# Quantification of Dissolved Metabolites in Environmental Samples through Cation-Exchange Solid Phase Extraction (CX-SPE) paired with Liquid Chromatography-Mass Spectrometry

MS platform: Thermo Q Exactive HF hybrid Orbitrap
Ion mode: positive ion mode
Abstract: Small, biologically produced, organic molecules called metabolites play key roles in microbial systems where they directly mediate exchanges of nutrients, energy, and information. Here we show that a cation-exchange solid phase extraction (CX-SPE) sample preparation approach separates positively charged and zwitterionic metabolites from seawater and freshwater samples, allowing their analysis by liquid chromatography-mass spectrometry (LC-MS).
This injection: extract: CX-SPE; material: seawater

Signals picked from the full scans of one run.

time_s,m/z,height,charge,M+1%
136,234.113,5.6e4,-,-
136,214.144,5.6e4,-,-
136,252.123,5.6e4,-,-
136,213.066,5.5e4,-,-
136,254.139,5.3e4,-,-
136,155.118,5.3e4,-,-
136,149.071,5.0e4,-,-
136,243.134,4.8e4,-,-
136,189.114,4.6e4,-,-
136,203.139,4.5e4,-,-
136,281.150,4.4e4,-,-
136,267.134,4.3e4,-,-
136,109.065,4.3e4,-,-
136,246.170,4.0e4,-,-
136,254.150,4.0e4,-,-
136,147.092,3.9e4,-,-
136,251.139,3.6e4,-,-
136,238.144,3.5e4,-,-
136,167.118,3.5e4,-,-
136,121.102,3.4e4,-,-
136,201.124,3.4e4,-,-
137,163.098,1.2e5,-,-
137,195.077,1.2e5,-,-
137,246.182,1.1e5,-,-
137,142.098,8.6e4,-,-
137,394.190,8.2e4,-,-
137,233.186,8.0e4,-,-
137,111.067,7.7e4,-,-
137,230.248,7.7e4,-,-
137,359.243,7.6e4,-,-
137,506.206,6.1e4,-,-
137,190.108,5.8e4,-,-
137,164.093,5.3e4,-,-
137,438.180,4.6e4,-,-
137,315.301,4.2e4,-,-
137,268.155,3.6e4,-,-
137,167.093,3.4e4,-,-
137,91.095,3.4e4,-,-
137,163.050,3.2e4,-,-
137,216.066,3.0e4,-,-
137,86.097,2.9e4,-,-
137,358.234,2.4e4,-,-
138,336.148,7.9e4,-,-
138,193.002,3.2e4,-,-
139,656.253,1.0e5,1,28
139,100.087,1.9e4,-,-
140,505.222,7.8e4,-,-
140,198.124,6.1e4,-,-
140,139.018,3.6e4,-,-
140,143.118,3.3e4,-,-
140,385.197,2.8e4,-,-
140,524.216,2.5e4,-,-
140,212.901,2.4e4,-,-
140,111.075,1.9e4,-,-
140,280.121,4.6e4,-,-
140,120.066,4.0e4,-,-
140,251.055,2.6e4,-,-
140,439.211,2.3e4,-,-
140,175.098,2.1e4,-,-
141,461.139,4.7e4,-,-
141,135.102,2.6e4,-,-
141,179.064,2.5e4,-,-
141,344.228,2.4e4,-,-
141,184.108,1.8e4,-,-
142,256.059,6.1e4,-,-
142,445.667,2.8e4,-,-
142,113.084,2.3e4,-,-
142,78.956,2.3e4,-,-
142,204.124,2.1e4,-,-
143,613.246,3.6e4,-,-
143,382.201,3.6e4,-,-
143,252.138,3.0e4,-,-
143,261.160,2.0e4,-,-
143,279.159,1.8e4,-,-
144,422.185,1.0e5,-,-
144,578.275,5.3e4,-,-
144,214.126,5.3e4,-,-
144,126.078,4.1e4,-,-
144,329.280,3.8e4,-,-
144,156.077,3.7e4,-,-
145,503.124,6.5e4,-,-
145,251.223,2.6e4,-,-
145,110.080,2.2e4,-,-
145,148.097,2.0e4,-,-
145,273.147,1.9e4,-,-
145,108.056,1.7e4,-,-
146,474.145,4.5e4,-,-
146,236.082,3.9e4,-,-
146,258.170,3.7e4,-,-
146,467.147,3.6e4,-,-
146,505.121,2.9e4,-,-
146,97.992,2.6e4,-,-
146,144.928,2.4e4,-,-
147,212.033,1.1e5,-,-
147,88.051,3.4e4,-,-
147,411.261,2.8e4,-,-
147,195.088,2.6e4,-,-
147,91.042,2.4e4,-,-
147,136.971,2.0e4,-,-
147,88.022,1.8e4,-,-
148,292.036,9.8e4,-,-
148,339.621,9.1e4,-,-
148,117.066,2.9e4,-,-
148,227.285,2.5e4,-,-
148,180.113,2.0e4,-,-
149,158.081,5.4e4,-,-
149,109.102,2.1e4,-,-
149,208.097,2.1e4,-,-
149,286.202,1.6e4,-,-
150,164.107,2.6e4,-,-
150,208.170,2.4e4,-,-
150,152.107,2.0e4,-,-
150,398.265,1.9e4,-,-
150,251.985,1.7e4,-,-
150,192.088,1.6e4,-,-
151,340.123,2.1e4,-,-
152,164.136,2.5e4,-,-
152,314.018,1.6e4,-,-
153,112.062,2.3e4,-,-
154,166.975,6.2e4,-,-
154,227.280,2.5e4,-,-
154,106.066,2.3e4,-,-
154,216.066,2.1e4,-,-
155,202.180,1.2e5,1,14
155,149.060,2.1e4,-,-
155,319.055,1.9e4,-,-
155,182.190,1.8e4,-,-
156,127.050,4.6e4,-,-
156,139.098,2.3e4,-,-
157,79.022,2.0e4,-,-
158,151.033,1.7e4,-,-
158,416.374,1.7e4,-,-
158,220.170,1.6e4,-,-
159,371.229,2.1e4,-,-
159,134.097,2.0e4,-,-
159,168.066,1.8e4,-,-
159,256.176,1.6e4,-,-
159,304.176,1.5e4,-,-
160,75.094,2.1e4,-,-
161,421.234,2.1e4,-,-
161,245.096,1.9e4,-,-
161,345.181,1.7e4,-,-
162,310.045,1.1e5,-,-
162,411.261,2.5e4,-,-
162,135.055,1.7e4,-,-
163,84.045,2.5e4,-,-
163,279.159,2.4e4,-,-
163,102.055,2.2e4,-,-
163,138.969,2.0e4,-,-
163,197.092,1.8e4,-,-
163,308.197,1.5e4,-,-
164,82.053,1.7e4,-,-
164,255.207,1.6e4,-,-
164,101.060,1.6e4,-,-
164,410.375,1.5e4,-,-
165,146.060,8.5e4,-,-
165,506.040,2.4e4,-,-
166,220.133,2.6e4,-,-
166,200.128,2.6e4,-,-
166,101.080,1.7e4,-,-
166,217.107,1.7e4,-,-
167,355.102,3.4e4,-,-
167,227.183,2.0e4,-,-
167,204.124,1.8e4,-,-
167,161.096,1.7e4,-,-
168,224.100,2.4e4,-,-
168,113.060,2.4e4,-,-
168,421.233,2.0e4,-,-
168,394.190,1.9e4,-,-
168,86.097,1.8e4,-,-
168,273.254,1.7e4,-,-
169,123.056,1.1e5,-,-
169,289.249,2.4e4,-,-
169,536.165,1.9e4,-,-
169,318.300,1.8e4,-,-
169,100.051,1.7e4,-,-
170,398.994,4.6e4,-,-
170,608.121,3.2e4,-,-
170,464.993,2.3e4,-,-
170,173.092,1.7e4,-,-
170,370.963,1.2e5,-,-
170,458.025,7.6e4,-,-
170,149.014,5.8e4,-,-
170,179.035,5.5e4,-,-
170,399.972,5.2e4,-,-
170,416.021,4.7e4,-,-
170,397.032,4.7e4,-,-
170,372.961,4.4e4,-,-
170,443.032,3.7e4,-,-
170,586.138,3.1e4,-,-
170,181.034,2.9e4,-,-
170,178.986,2.6e4,-,-
170,418.019,2.5e4,-,-
170,466.991,2.4e4,-,-
170,512.504,2.2e4,-,-
170,180.989,2.1e4,-,-
170,189.020,2.1e4,-,-
170,680.995,2.0e4,-,-
170,141.102,1.8e4,-,-
171,258.087,1.2e5,-,-
171,355.935,1.0e5,-,-
171,164.007,9.4e4,-,-
171,233.915,7.2e4,-,-
171,235.913,6.7e4,-,-
171,250.942,5.6e4,-,-
171,252.940,4.3e4,-,-
171,357.967,2.9e4,-,-
171,384.978,2.8e4,-,-
171,500.922,2.1e4,-,-
171,152.107,1.6e4,-,-
172,185.945,4.5e4,-,-
172,151.012,2.5e4,-,-
172,243.134,2.0e4,-,-
172,103.956,1.8e4,-,-
172,400.993,1.7e4,-,-
172,194.129,1.6e4,-,-
172,294.134,1.5e4,-,-
173,430.019,2.4e4,-,-
173,410.184,2.1e4,-,-
173,371.229,2.1e4,-,-
173,141.114,2.1e4,-,-
173,143.118,2.0e4,-,-
174,442.275,4.9e4,-,-
174,172.153,3.6e4,-,-
174,182.118,2.3e4,-,-
175,126.055,2.8e4,-,-
175,121.029,2.4e4,-,-
175,167.118,1.9e4,-,-
175,255.207,1.8e4,-,-
175,184.097,1.7e4,-,-
175,244.118,1.6e4,-,-
176,115.051,3.0e4,-,-
176,663.453,2.3e4,-,-
176,299.161,2.2e4,-,-
176,105.034,1.7e4,-,-
178,251.985,1.6e4,-,-
179,180.113,1.9e4,-,-
179,225.123,1.5e4,-,-
180,134.097,3.1e4,-,-
180,70.041,2.8e4,-,-
180,135.067,1.9e4,-,-
180,550.709,1.7e4,-,-
181,96.056,9.3e4,-,-
181,112.062,8.2e4,-,-
181,226.053,2.8e4,-,-
181,383.134,2.7e4,-,-
181,61.062,2.2e4,-,-
181,153.077,2.1e4,-,-
181,86.097,2.1e4,-,-
181,124.112,1.8e4,-,-
181,227.183,1.8e4,-,-
181,132.056,1.8e4,-,-
181,141.139,1.8e4,-,-
181,251.223,1.7e4,-,-
182,269.035,1.2e5,-,-
182,158.097,2.9e4,-,-
182,680.480,2.8e4,-,-
182,106.066,2.7e4,-,-
182,108.056,2.6e4,-,-
182,461.139,2.3e4,-,-
182,366.211,2.3e4,-,-
182,218.211,1.9e4,-,-
182,226.211,1.8e4,-,-
182,370.186,1.5e4,-,-
183,144.081,3.1e4,-,-
183,211.293,2.9e4,-,-
183,212.902,2.8e4,-,-
183,167.093,2.6e4,-,-
183,252.138,2.4e4,-,-
183,344.228,2.4e4,-,-
183,403.234,2.2e4,-,-
183,73.085,2.1e4,-,-
183,109.102,2.1e4,-,-
183,216.124,2.0e4,-,-
183,137.082,1.7e4,-,-
184,112.076,7.6e4,-,-
184,102.055,2.2e4,-,-
184,163.123,2.1e4,-,-
184,108.045,1.9e4,-,-
184,168.066,1.6e4,-,-
185,120.056,1.1e5,-,-
185,244.118,1.9e4,-,-
185,210.185,1.9e4,-,-
185,243.134,1.6e4,-,-
186,131.076,5.5e4,-,-
186,126.078,3.9e4,-,-
186,474.145,2.8e4,-,-
186,313.143,2.3e4,-,-
186,196.097,1.9e4,-,-
186,439.211,1.6e4,-,-
187,175.039,9.7e4,-,-
187,216.066,2.7e4,-,-
187,131.082,2.5e4,-,-
187,168.102,2.2e4,-,-
187,247.166,2.2e4,-,-
187,225.123,2.2e4,-,-
187,82.946,2.0e4,-,-
187,181.034,1.8e4,-,-
188,173.071,2.2e4,-,-
189,102.067,3.3e4,-,-
189,148.097,3.3e4,-,-
189,197.104,2.7e4,-,-
189,211.108,2.1e4,-,-
189,345.181,2.0e4,-,-
189,245.096,2.0e4,-,-
189,406.204,1.9e4,-,-
190,103.087,9.2e4,-,-
190,147.077,6.9e4,-,-
190,152.107,1.7e4,-,-
191,88.022,2.1e4,-,-
192,105.045,1.2e5,-,-
192,366.211,2.5e4,-,-
192,100.087,2.2e4,-,-
192,227.184,1.7e4,-,-
193,126.078,3.7e4,-,-
193,339.264,3.6e4,-,-
193,399.347,2.5e4,-,-
193,461.272,1.7e4,-,-
194,131.163,3.0e4,-,-
194,398.994,2.3e4,-,-
194,227.271,2.3e4,-,-
194,140.034,2.0e4,-,-
194,67.030,2.0e4,-,-
194,85.040,1.9e4,-,-
194,182.092,1.7e4,-,-
195,145.097,4.7e4,-,-
195,216.095,2.7e4,-,-
195,95.050,2.7e4,-,-
195,403.234,1.8e4,-,-
195,108.045,1.8e4,-,-
195,392.192,1.8e4,-,-
196,148.112,2.4e4,-,-
196,178.986,2.2e4,-,-
196,164.093,1.8e4,-,-
196,121.076,1.7e4,-,-
196,196.097,1.6e4,-,-
197,155.087,3.2e4,-,-
197,141.102,2.3e4,-,-
197,224.092,2.3e4,-,-
197,101.080,1.7e4,-,-
198,156.066,1.9e4,-,-
199,194.129,1.6e4,-,-
200,138.969,1.8e4,-,-
200,167.118,1.8e4,-,-
200,151.033,1.7e4,-,-
200,243.134,1.7e4,-,-
200,179.118,2.4e4,-,-
200,227.268,2.1e4,-,-
200,82.053,1.8e4,-,-
201,142.098,5.0e4,-,-
201,245.981,3.1e4,-,-
201,505.121,2.6e4,-,-
201,186.113,2.4e4,-,-
201,246.134,2.1e4,-,-
201,179.126,1.7e4,-,-
201,163.123,1.5e4,-,-
202,318.123,4.9e4,-,-
202,474.145,3.1e4,-,-
202,457.069,2.7e4,-,-
202,150.078,2.3e4,-,-
202,217.107,2.0e4,-,-
202,225.123,1.9e4,-,-
202,163.087,1.9e4,-,-
202,183.113,1.8e4,-,-
202,67.030,1.7e4,-,-
202,141.139,1.6e4,-,-
202,159.031,1.5e4,-,-
203,210.185,2.2e4,-,-
203,132.056,2.1e4,-,-
203,352.321,2.0e4,-,-
203,217.089,2.0e4,-,-
204,255.112,3.4e4,-,-
204,136.971,2.1e4,-,-
204,209.129,1.8e4,-,-
205,314.180,2.5e4,-,-
205,182.190,1.9e4,-,-
205,152.107,1.9e4,-,-
205,416.373,1.7e4,-,-
206,302.139,2.8e4,-,-
206,114.067,2.5e4,-,-
206,506.206,2.5e4,-,-
206,143.118,2.2e4,-,-
206,416.215,2.0e4,-,-
206,135.102,1.8e4,-,-
206,344.228,1.8e4,-,-
207,282.030,6.9e4,-,-
207,88.022,2.0e4,-,-
207,410.184,2.0e4,-,-
207,61.062,2.0e4,-,-
207,319.055,1.8e4,-,-
207,439.211,1.8e4,-,-
207,410.375,1.5e4,-,-
208,105.045,1.1e5,-,-
208,255.207,1.9e4,-,-
208,461.273,1.9e4,-,-
208,256.264,1.7e4,-,-
208,251.223,1.7e4,-,-
208,144.081,1.6e4,-,-
208,164.118,1.5e4,-,-
209,125.079,5.2e4,-,-
